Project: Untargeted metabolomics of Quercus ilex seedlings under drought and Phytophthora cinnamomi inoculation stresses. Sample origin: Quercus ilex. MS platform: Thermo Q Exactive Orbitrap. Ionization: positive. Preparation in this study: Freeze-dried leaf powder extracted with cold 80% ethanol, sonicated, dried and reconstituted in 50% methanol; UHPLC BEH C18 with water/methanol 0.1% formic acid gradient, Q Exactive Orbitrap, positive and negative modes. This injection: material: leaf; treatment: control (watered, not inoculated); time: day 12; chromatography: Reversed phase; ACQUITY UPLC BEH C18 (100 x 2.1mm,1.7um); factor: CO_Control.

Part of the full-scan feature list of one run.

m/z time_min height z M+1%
121.1009 5.08 9.2e6 1 12
165.0906 5.08 6.5e6 1 9
151.1478 5.08 6.0e6 1 13
356.0910 5.08 4.3e6 1 16
356.1918 5.08 3.8e6 2 37
324.0648 5.08 3.5e6 - -
127.0750 5.08 2.8e6 - -
468.2623 5.08 2.6e6 2 42
263.1039 5.08 2.6e6 1 15
326.1632 5.08 2.2e6 2 36
233.0776 5.08 2.0e6 - -
137.1322 5.08 1.7e6 - -
327.0731 5.08 1.6e6 - -
249.0429 5.08 1.6e6 - -
147.0801 5.08 1.5e6 - -
139.0750 5.08 1.4e6 - -
548.2052 5.08 1.4e6 1 46
133.0645 5.08 1.4e6 - -
317.1378 5.09 9.8e6 1 20
169.0491 5.09 8.4e6 1 12
309.1003 5.09 7.5e6 1 17
151.0750 5.09 5.5e6 1 14
105.0696 5.09 5.0e6 - -
85.0645 5.09 4.5e6 - -
193.0856 5.09 4.4e6 1 12
515.1879 5.09 4.0e6 1 33
244.1215 5.09 3.6e6 2 28
209.1527 5.09 3.3e6 1 16
341.1267 5.09 2.5e6 - -
435.1276 5.09 2.4e6 - -
523.1910 5.09 2.3e6 1 26
510.2324 5.09 2.0e6 1 30
463.1938 5.09 1.8e6 - -
131.0852 5.09 1.6e6 - -
325.1485 5.09 1.6e6 - -
493.1883 5.10 1.8e6 1 28
125.0958 5.10 1.5e6 - -
331.1281 5.10 2.2e6 1 22
263.0884 5.11 2.5e6 - -
439.1566 5.11 1.9e6 1 21
